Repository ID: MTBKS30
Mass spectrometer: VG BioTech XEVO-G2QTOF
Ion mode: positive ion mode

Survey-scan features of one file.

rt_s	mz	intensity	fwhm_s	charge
5	159.969	2.5e2	6	-
5	145.955	1.6e2	1	-
6	161.968	1.4e2	2	-
6	117.932	2.1e2	4	-
7	158.001	1.4e2	2	-
8	113.966	2.1e2	2	-
10	142.965	1.4e2	4	-
10	140.998	1.3e2	4	-
10	97.969	1.6e2	3	-
10	186.981	1.5e2	5	-
10	117.932	1.7e2	4	-
12	107.952	1.3e2	3	-
12	159.968	2.9e2	13	-
12	139.963	1.9e2	8	-
13	163.941	3.0e2	5	-
13	97.966	1.7e2	1	-
14	118.942	3.7e2	2	-
14	163.937	2.8e2	6	-
14	107.949	1.9e2	2	-
14	117.935	2.8e2	2	-
14	171.993	1.7e2	3	-
14	97.969	2.2e2	8	-
15	145.954	1.2e2	6	-
15	154.968	1.4e2	5	-
16	118.941	2.6e2	3	-
16	186.977	1.5e2	2	-
16	156.969	1.2e2	3	-
17	145.928	2.2e2	8	-
17	143.964	1.2e2	1	-
17	163.938	2.8e2	2	-
18	107.951	1.6e2	2	-
19	143.960	2.0e2	5	-
21	96.961	1.8e2	4	-
23	130.008	1.3e2	2	-
23	117.934	2.5e2	6	-
23	156.963	1.4e2	1	-
24	135.940	2.9e2	3	-
25	107.949	1.7e2	4	-
25	156.967	1.6e2	3	-
26	153.127	1.4e2	4	-
27	161.969	1.2e2	7	-
28	118.947	1.6e2	4	-
28	143.960	2.9e2	10	-
28	186.983	1.2e2	5	-
30	182.984	3.6e2	9	-
30	149.932	1.5e2	3	-
30	113.962	4.0e2	8	-
30	107.950	1.5e2	5	-
31	145.955	1.5e2	3	-
31	156.963	1.4e2	2	-
32	156.968	1.6e2	2	-
32	163.940	3.8e2	4	-
33	182.987	3.4e2	8	-
33	118.941	2.3e2	4	-
33	139.963	2.2e2	4	-
34	159.965	3.0e2	10	-
34	147.933	1.7e2	2	-
34	184.990	1.3e2	5	-
34	184.986	2.2e2	5	-
34	182.962	1.5e2	2	-
34	156.965	1.4e2	2	-
34	169.976	1.2e2	5	-
35	171.993	1.3e2	4	-
35	202.951	1.2e2	3	-
35	142.960	2.0e2	4	-
36	163.937	2.0e2	3	-
36	159.970	2.6e2	6	-
37	96.959	1.3e2	6	-
37	184.984	2.0e2	4	-
37	186.982	1.2e2	3	-
38	139.967	1.2e2	5	-
38	154.967	1.2e2	6	-
40	161.970	1.2e2	4	-
40	140.996	1.2e2	2	-
40	186.978	1.2e2	2	-
41	159.966	1.5e2	4	-
41	184.980	1.3e2	3	-
41	142.964	1.9e2	5	-
42	107.952	1.8e2	2	-
42	153.127	1.3e2	4	-
43	203.920	2.0e2	4	-
43	249.927	1.4e2	4	-
43	95.044	1.2e2	4	-
44	88.990	3.8e2	4	-
44	314.952	2.7e2	4	-
44	94.546	1.9e2	4	-
44	385.879	1.4e2	4	-
45	296.948	3.9e2	4	-
45	66.018	3.6e2	4	-
45	221.929	2.0e2	5	-
45	387.925	1.2e2	3	-
57	163.060	3.0e2	6	-
57	69.033	2.9e2	8	-
57	158.119	2.6e2	3	-
57	124.042	1.6e2	5	-
57	134.028	1.2e2	8	-
58	189.040	3.7e2	5	-
58	85.029	3.7e2	8	-
58	97.028	3.5e2	7	-
58	576.091	3.1e2	4	-
